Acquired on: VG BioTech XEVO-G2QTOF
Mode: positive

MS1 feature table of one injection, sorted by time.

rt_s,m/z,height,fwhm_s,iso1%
719,146.978,3.6e2,2,-
719,259.169,6.7e2,1,-
719,280.098,4.1e2,1,-
719,612.171,3.7e2,1,-
719,259.166,4.4e2,2,-
720,146.981,4.4e2,4,-
720,312.321,3.4e2,1,-
720,606.286,3.4e2,1,-
720,312.326,3.4e2,2,-
720,766.545,3.5e2,1,-
720,321.317,3.4e2,1,-
720,259.178,3.2e2,1,-
720,789.488,3.2e2,1,-
720,407.308,3.5e2,1,-
721,787.497,7.9e2,1,-
721,407.295,7.0e2,1,-
721,766.554,5.5e2,1,-
721,399.201,8.3e2,2,-
721,399.185,7.7e2,1,34
721,85.076,5.0e2,1,-
721,587.470,6.4e2,2,52
721,788.481,9.1e2,2,-
721,146.978,3.6e2,1,-
721,407.299,8.4e2,1,-
722,794.576,6.4e2,1,-
722,766.539,5.1e2,2,-
722,361.233,7.9e2,1,-
722,196.066,4.0e2,2,-
722,259.170,6.8e2,2,-
722,794.588,5.4e2,1,33
722,797.519,6.0e2,2,-
722,794.550,5.2e2,1,-
722,631.098,4.0e2,1,-
722,707.377,4.0e2,0,35
722,614.475,7.2e2,2,-
722,747.411,8.3e2,2,-
722,816.479,3.3e2,1,-
722,234.966,3.4e2,2,-
722,407.290,3.3e2,1,-
722,632.119,5.6e2,3,-
722,607.305,3.4e2,1,-
723,146.980,4.4e2,4,-
723,171.150,3.9e2,2,-
723,707.369,4.2e2,1,-
723,794.563,7.4e2,1,61
723,607.284,4.7e2,1,-
723,822.607,4.0e2,2,-
723,640.217,6.9e2,1,-
723,407.297,6.8e2,1,-
723,335.263,3.9e2,2,-
723,754.509,3.4e2,1,-
723,640.207,7.8e2,2,-
723,821.615,5.7e2,1,-
723,766.509,4.9e2,1,-
723,707.391,4.4e2,1,-
723,769.373,3.9e2,1,-
724,400.194,3.7e2,1,-
724,634.102,3.2e2,1,-
724,171.152,3.8e2,1,-
724,407.305,4.9e2,1,-
724,788.480,4.4e2,1,-
724,821.578,3.9e2,2,-
724,146.982,5.3e2,3,-
724,815.509,7.4e2,1,-
724,822.589,3.3e2,1,-
724,614.478,6.0e2,1,-
725,639.222,8.6e2,1,-
725,640.216,5.1e2,1,-
725,747.391,4.7e2,1,-
725,788.448,3.9e2,2,-
725,613.185,5.2e2,2,-
725,820.605,4.9e2,1,-
725,196.068,3.6e2,1,-
725,633.110,4.7e2,2,-
725,85.076,5.3e2,3,-
725,613.472,4.9e2,1,-
725,171.146,3.7e2,1,-
725,787.425,3.4e2,1,-
726,793.573,3.8e2,1,-
726,234.966,3.8e2,3,-
726,190.959,8.5e2,1,-
726,640.215,5.6e2,1,-
726,196.064,6.4e2,2,-
726,259.169,4.7e2,1,15
726,362.240,3.4e2,1,-
727,607.288,3.8e2,2,60
727,171.150,3.6e2,2,-
727,102.123,4.6e2,1,-
727,407.297,7.9e2,6,-
727,400.190,3.8e2,1,-
727,88.077,3.1e2,1,-
728,259.165,3.5e2,2,-
728,236.964,3.8e2,1,-
728,146.980,5.0e2,1,-
728,400.200,4.0e2,2,-
729,144.980,7.2e2,1,-
729,607.297,3.9e2,1,-
729,196.066,6.2e2,1,-
729,881.601,3.2e2,1,-
729,102.128,9.3e2,5,-
729,196.063,6.8e2,2,-
730,361.233,8.4e2,2,-
730,881.588,4.4e2,2,66
730,234.963,3.8e2,4,-
730,259.172,5.0e2,1,-
730,234.015,3.5e2,3,-
731,926.620,3.9e2,1,-
731,338.344,5.5e2,3,-
731,607.289,4.6e2,1,-
731,236.965,3.9e2,1,-
731,101.071,3.6e2,1,-
731,925.630,4.2e2,1,-
731,236.961,3.1e2,5,-
731,196.068,5.3e2,1,-
731,881.604,3.9e2,2,-
731,234.020,3.6e2,1,-
731,171.150,3.5e2,1,-
732,259.168,5.6e2,1,-
732,146.982,4.9e2,2,-
732,793.551,3.7e2,1,-
732,171.148,3.1e2,1,-
732,407.290,5.9e2,1,-
733,85.076,5.6e2,2,-
733,338.341,4.7e2,4,-
733,881.597,3.5e2,0,-
733,399.202,8.2e2,1,41
733,407.298,6.8e2,2,-
733,102.125,3.5e2,1,-
734,259.166,5.8e2,2,-
734,259.172,5.3e2,1,-
734,236.961,3.2e2,2,-
735,146.983,3.8e2,1,-
735,234.017,3.3e2,1,-
735,234.965,3.6e2,1,-
735,196.068,4.1e2,1,-
735,102.128,8.4e2,3,-
736,407.301,6.5e2,1,-
736,101.070,4.1e2,1,-
736,407.294,5.1e2,1,-
736,400.186,3.2e2,1,-
736,400.198,4.8e2,2,-
736,234.960,4.1e2,2,-
737,362.243,3.2e2,1,-
737,338.342,4.0e2,1,-
737,171.147,3.9e2,2,-
738,236.965,5.5e2,1,-
738,234.024,4.2e2,1,-
739,234.018,3.4e2,1,-
739,259.172,5.0e2,3,-
739,407.297,8.7e2,3,-
739,171.152,4.5e2,1,-
740,236.962,3.6e2,2,-
740,259.168,5.3e2,1,-
740,280.099,3.4e2,1,-
740,361.245,5.3e2,1,-
740,361.234,6.6e2,1,-
740,85.076,5.4e2,2,-
740,234.963,5.2e2,6,-
740,407.307,4.2e2,1,28
740,101.072,3.5e2,1,-
741,708.503,4.1e2,1,-
741,236.965,3.1e2,1,-
741,407.293,5.8e2,1,-
741,338.345,4.0e2,2,-
742,146.980,4.7e2,5,-
742,259.169,5.4e2,1,-
742,234.016,3.1e2,1,-
743,338.342,3.8e2,2,-
743,361.232,5.8e2,1,-
743,407.305,8.2e2,1,-
743,236.963,4.3e2,1,-
744,85.075,4.7e2,2,-
744,196.064,8.8e2,4,-
744,234.014,3.7e2,1,-
744,259.171,6.6e2,1,-
745,407.299,6.8e2,2,-
745,361.233,6.7e2,1,-
745,146.980,4.2e2,4,-
745,259.167,4.1e2,1,-
745,400.200,3.7e2,1,-
746,407.304,7.2e2,2,-
746,407.290,4.6e2,1,-
746,361.227,3.2e2,1,-
747,196.068,6.2e2,1,-
747,234.018,3.3e2,2,-
747,815.514,4.8e2,3,-
748,407.297,6.3e2,1,-
748,400.200,3.4e2,3,-
749,88.076,3.4e2,4,-
749,789.489,4.8e2,2,51
750,259.170,5.5e2,5,-
750,361.230,8.6e2,1,-
750,196.069,5.3e2,1,-
750,815.503,3.4e2,1,-
751,146.984,4.2e2,1,-
751,259.174,3.7e2,1,-
751,101.071,3.5e2,5,-
751,407.297,8.0e2,0,-
751,361.240,9.4e2,2,-
751,234.962,4.2e2,2,-
752,234.019,4.7e2,1,-
752,407.301,7.0e2,1,-
752,234.962,3.9e2,1,-
752,236.965,3.3e2,1,-
753,188.956,8.2e2,2,-
753,259.165,3.9e2,1,-
753,130.161,3.5e2,1,-
753,361.235,7.4e2,1,-
753,259.169,5.3e2,2,-
753,400.199,3.1e2,3,-
753,366.374,5.2e2,3,33
754,234.021,4.4e2,1,-
754,112.087,4.0e2,1,-
754,101.071,3.5e2,2,-
754,407.297,5.4e2,2,-
754,597.410,4.6e2,2,-
754,604.519,3.5e2,1,-
755,162.997,3.6e2,1,-
755,604.509,3.3e2,2,-
755,190.989,6.8e2,2,-
755,145.986,8.2e2,3,-
755,206.022,4.7e2,2,-
755,192.990,3.4e2,1,-
755,190.960,9.1e2,1,-
755,407.305,3.8e2,3,-
755,105.955,7.1e2,2,-
755,205.040,5.3e2,2,-
756,206.017,5.2e2,3,-
756,162.992,3.3e2,1,-
756,206.023,3.2e2,1,-
757,407.295,6.0e2,1,-
757,85.077,5.8e2,1,-
757,279.098,9.1e2,1,-
757,361.233,6.0e2,2,-
757,190.991,6.4e2,1,-
757,162.992,3.3e2,0,-
757,204.020,7.1e2,3,-
758,196.065,8.3e2,9,-
758,406.310,6.3e2,1,-
758,88.075,3.5e2,1,-
758,188.958,7.3e2,2,-
758,190.990,4.0e2,2,-
758,340.355,3.8e2,1,-
759,407.298,9.0e2,3,-
759,259.170,4.8e2,2,-
759,280.102,3.6e2,0,-
760,399.210,3.4e2,1,-
760,338.347,3.2e2,1,-
760,279.091,7.9e2,1,-
760,101.071,3.6e2,1,-
760,204.018,6.5e2,2,-
760,196.062,6.3e2,1,-
761,361.241,8.4e2,2,34
761,407.299,8.3e2,3,-
761,171.150,3.4e2,2,-
761,88.075,4.6e2,1,-
761,560.490,4.3e2,1,-
761,553.384,4.1e2,1,-
762,361.239,8.6e2,3,-
762,407.303,9.1e2,3,-
762,196.065,5.4e2,2,-
762,102.129,3.3e2,1,-
762,234.965,3.2e2,1,-
763,88.076,7.2e2,5,-
763,85.077,5.7e2,3,-
763,204.017,5.0e2,2,-
763,105.957,4.1e2,1,-
763,873.185,3.2e2,1,-
763,234.015,9.1e2,4,-
764,401.198,5.3e2,2,-
764,145.983,4.5e2,1,-
764,653.483,3.2e2,1,-
764,204.020,6.8e2,5,-
764,234.961,3.8e2,1,-
764,375.171,3.4e2,0,-
764,190.989,5.7e2,3,-
765,401.192,4.8e2,1,-
765,206.018,5.0e2,1,-
765,171.149,3.7e2,0,-
765,279.094,8.3e2,1,20
765,383.221,7.2e2,1,-
765,407.296,6.0e2,1,-
765,953.571,6.8e2,1,-
765,105.954,4.8e2,3,-
765,101.071,3.7e2,1,-
766,361.237,5.1e2,1,-
766,259.167,3.4e2,1,-
766,381.079,8.5e2,1,-
766,295.894,8.2e2,0,-
766,341.904,7.0e2,1,-
766,201.976,5.9e2,1,-
766,261.871,5.4e2,1,-
766,207.019,5.0e2,1,-
766,332.912,4.3e2,1,-
766,167.987,4.1e2,1,-
766,982.628,3.6e2,1,-
766,100.512,3.4e2,1,-
766,172.983,3.4e2,1,-
766,948.508,3.3e2,1,-
766,190.980,9.1e2,1,-
766,167.012,8.6e2,1,-
766,147.953,8.4e2,1,-
766,960.598,8.2e2,1,-
766,953.558,8.2e2,1,-
766,100.957,7.4e2,1,-
766,175.119,6.7e2,1,-
766,982.656,6.5e2,1,-
766,132.532,5.8e2,1,-
766,226.015,5.2e2,1,-
766,184.021,5.2e2,1,-
766,732.570,4.2e2,1,-
766,928.588,4.2e2,1,-
766,234.026,3.6e2,1,-
766,113.519,3.3e2,1,-
766,114.018,8.1e2,1,-
766,937.591,7.7e2,0,-
766,180.005,6.8e2,1,-
766,399.049,6.3e2,1,-
766,933.644,5.2e2,1,-
766,106.087,5.2e2,1,-
766,99.513,5.1e2,1,-
766,92.506,4.7e2,1,-
766,949.522,4.6e2,1,-
766,186.016,4.3e2,1,-
766,204.990,4.2e2,0,-
766,956.646,3.5e2,1,-
766,532.352,3.2e2,1,-
766,1039.519,7.4e2,0,-
766,498.757,6.1e2,2,-
766,167.524,5.6e2,1,-
766,570.512,5.2e2,1,-
766,127.039,4.2e2,0,-
766,595.482,4.0e2,1,-
766,279.003,3.5e2,1,-
766,256.897,3.3e2,1,-
766,479.299,3.2e2,1,-
766,343.927,9.4e2,1,23
766,445.046,7.3e2,1,-
766,498.765,6.7e2,2,-
766,585.455,5.9e2,1,-
766,631.346,4.4e2,1,-
766,221.992,4.3e2,1,-
766,484.244,4.3e2,1,-
766,486.774,4.0e2,1,-
766,591.492,3.8e2,1,-
766,174.957,3.7e2,1,-
766,130.050,9.2e2,2,-
766,487.268,5.5e2,1,-
766,254.867,4.3e2,1,-
766,483.250,3.6e2,1,-
766,200.033,3.3e2,1,-
766,336.917,3.2e2,1,-
766,313.907,9.0e2,2,-
766,273.894,6.1e2,1,-
766,179.995,5.2e2,3,-
766,154.968,4.3e2,1,-
766,274.898,4.1e2,1,-
766,486.266,8.7e2,2,-
766,631.325,6.5e2,1,-
766,315.930,6.1e2,1,-
766,183.962,6.1e2,1,-
766,295.885,5.0e2,1,-
766,595.473,4.6e2,1,-
767,250.863,7.9e2,2,-
767,332.915,6.4e2,1,-
767,153.959,6.1e2,3,-
767,180.009,3.9e2,1,-
767,279.092,3.5e2,1,-
767,300.901,3.4e2,1,-
767,525.223,3.2e2,1,-
767,168.004,3.2e2,1,-
767,250.865,8.1e2,1,-
767,154.966,7.4e2,2,-
767,336.156,5.7e2,1,-
767,109.523,3.7e2,1,-
767,169.979,3.6e2,1,-
767,252.860,5.0e2,2,-
767,179.990,4.5e2,1,-
767,126.974,4.3e2,2,-
767,483.242,4.2e2,1,-
767,196.994,4.4e2,1,-
767,289.892,3.9e2,1,-
767,117.960,6.4e2,2,-
767,335.259,4.8e2,1,-
767,254.865,4.4e2,1,-
767,92.005,4.1e2,2,-
767,256.920,4.0e2,1,-
767,145.981,3.4e2,1,-
767,154.970,6.5e2,1,-
767,224.989,6.8e2,1,-
767,236.961,3.3e2,1,-
768,614.488,5.2e2,2,-
768,137.988,4.6e2,1,-
768,180.994,3.4e2,1,-
768,89.507,6.2e2,2,-
768,149.988,5.6e2,5,-
768,224.993,4.9e2,1,-
768,158.003,3.5e2,2,-
768,165.985,8.8e2,3,-
768,138.994,4.4e2,2,-
